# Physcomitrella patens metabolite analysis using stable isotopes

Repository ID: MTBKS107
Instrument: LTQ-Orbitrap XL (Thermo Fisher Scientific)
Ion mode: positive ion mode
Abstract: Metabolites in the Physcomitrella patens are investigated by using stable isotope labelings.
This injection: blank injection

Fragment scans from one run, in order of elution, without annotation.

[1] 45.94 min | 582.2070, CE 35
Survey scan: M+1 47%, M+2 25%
#m/z (Th);rel. int. %
207.178;1.92
223.220;3.72
281.104;2.06
296.926;1.56
355.148;11.07
370.967;100.00
371.981;4.92
445.010;1.32
518.799;12.65
536.190;1.74

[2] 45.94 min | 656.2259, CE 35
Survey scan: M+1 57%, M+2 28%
#m/z (Th);rel. int. %
191.181;3.69
207.049;11.63
209.020;1.03
223.017;24.33
225.177;1.40
267.112;12.12
281.076;4.28
296.893;4.14
341.203;1.12
355.189;55.03
371.030;100.00
429.125;7.34
444.339;4.18
445.084;34.01
591.930;2.24
592.721;14.66
610.194;1.96

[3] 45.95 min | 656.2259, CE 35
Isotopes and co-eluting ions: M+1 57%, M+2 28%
#m/z (Th);rel. int. %
191.071;4.34
207.175;16.53
208.036;4.92
223.090;25.66
224.039;9.13
267.076;10.29
281.071;4.79
282.073;3.97
297.083;5.05
355.096;42.80
356.153;56.54
371.007;83.20
372.086;100.00
429.088;7.95
430.177;9.41
445.021;23.73
445.987;43.63
547.566;4.11
592.976;16.91
593.772;22.72
610.955;6.21
616.100;3.81

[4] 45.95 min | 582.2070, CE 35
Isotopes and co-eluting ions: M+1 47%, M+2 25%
#m/z (Th);rel. int. %
207.168;2.08
208.163;2.30
223.143;2.70
224.142;1.91
281.164;2.20
282.147;1.39
298.107;1.10
355.085;9.38
356.104;16.48
371.126;72.36
372.022;100.00
445.976;1.52
501.227;1.18
503.901;1.21
519.097;6.18
519.943;20.45
537.125;3.81
538.194;1.46
564.869;1.31

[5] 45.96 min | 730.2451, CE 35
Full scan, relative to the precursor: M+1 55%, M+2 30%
#m/z (Th);rel. int. %
207.141;3.88
223.239;8.62
250.977;3.56
267.178;10.44
281.161;13.50
297.036;12.11
314.335;3.21
324.979;3.60
341.094;20.31
355.177;29.71
370.976;52.73
428.502;11.43
429.107;100.00
444.368;7.39
445.104;88.48
518.848;7.51
549.496;3.80
648.046;4.16
649.088;3.41
666.385;17.57
667.156;7.09
684.460;6.93

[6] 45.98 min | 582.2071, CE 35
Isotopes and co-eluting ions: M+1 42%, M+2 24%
#m/z (Th);rel. int. %
207.205;1.55
223.120;3.76
281.189;1.18
296.971;1.62
355.104;11.82
370.992;100.00
372.111;3.08
444.926;1.76
518.787;12.35
536.091;1.31
537.085;1.18

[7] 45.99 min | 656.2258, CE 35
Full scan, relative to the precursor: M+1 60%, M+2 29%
#m/z (Th);rel. int. %
191.126;2.14
207.136;12.13
209.138;1.13
223.063;21.62
267.111;13.75
281.150;6.54
296.893;5.00
341.166;1.62
355.011;54.93
370.891;100.00
428.931;10.47
444.890;43.80
576.546;1.61
591.738;3.06
592.646;15.20
609.993;2.36
610.766;1.11
637.537;2.23

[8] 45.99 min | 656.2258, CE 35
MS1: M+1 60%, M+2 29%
#m/z (Th);rel. int. %
191.096;5.26
207.076;16.83
208.147;6.43
223.154;23.11
224.171;14.45
267.011;12.65
268.059;10.43
297.044;5.12
298.069;5.43
341.173;4.71
342.261;4.63
355.146;57.71
356.121;52.15
370.415;4.90
371.211;100.00
372.039;96.97
430.130;10.03
444.943;29.52
445.954;43.02
593.145;15.56
593.820;21.06
638.784;5.81

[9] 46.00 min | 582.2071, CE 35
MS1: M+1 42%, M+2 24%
#m/z (Th);rel. int. %
207.079;1.39
208.235;1.09
223.174;4.35
224.054;2.72
281.120;1.09
282.138;1.43
296.827;1.21
298.157;1.45
355.114;8.78
356.149;18.92
370.916;51.32
371.962;100.00
445.972;1.49
501.230;1.11
504.097;1.05
519.109;5.09
519.831;17.55
537.278;5.00

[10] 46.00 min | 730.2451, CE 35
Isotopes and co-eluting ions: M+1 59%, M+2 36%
#m/z (Th);rel. int. %
206.831;3.92
223.036;9.91
249.264;3.85
250.991;4.47
267.065;11.75
280.991;13.11
297.020;17.24
341.087;16.85
355.145;31.74
371.056;45.34
381.866;3.45
428.965;100.00
445.014;65.53
518.914;12.71
535.297;3.19
649.060;4.17
650.515;8.00
665.811;9.77
666.527;11.83
667.268;4.21
694.382;3.22
711.447;3.27

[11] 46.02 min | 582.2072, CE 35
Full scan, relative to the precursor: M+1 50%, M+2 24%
#m/z (Th);rel. int. %
207.073;1.85
223.039;3.77
281.072;1.17
297.020;1.52
355.047;10.13
356.178;1.20
370.941;100.00
372.038;5.59
444.935;1.87
518.876;10.59
535.411;1.22
536.376;1.29
537.265;1.00

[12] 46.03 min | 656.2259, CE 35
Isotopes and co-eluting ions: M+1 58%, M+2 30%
#m/z (Th);rel. int. %
191.137;2.83
207.094;12.72
209.005;1.49
223.033;19.70
225.034;1.83
251.020;1.15
267.009;9.30
281.121;4.28
296.909;3.67
341.047;1.47
355.108;54.83
370.974;100.00
388.742;2.23
429.154;7.35
445.011;37.13
574.451;1.25
576.682;1.26
592.415;8.08
593.051;3.66
609.668;1.09
610.351;2.17
637.489;1.86
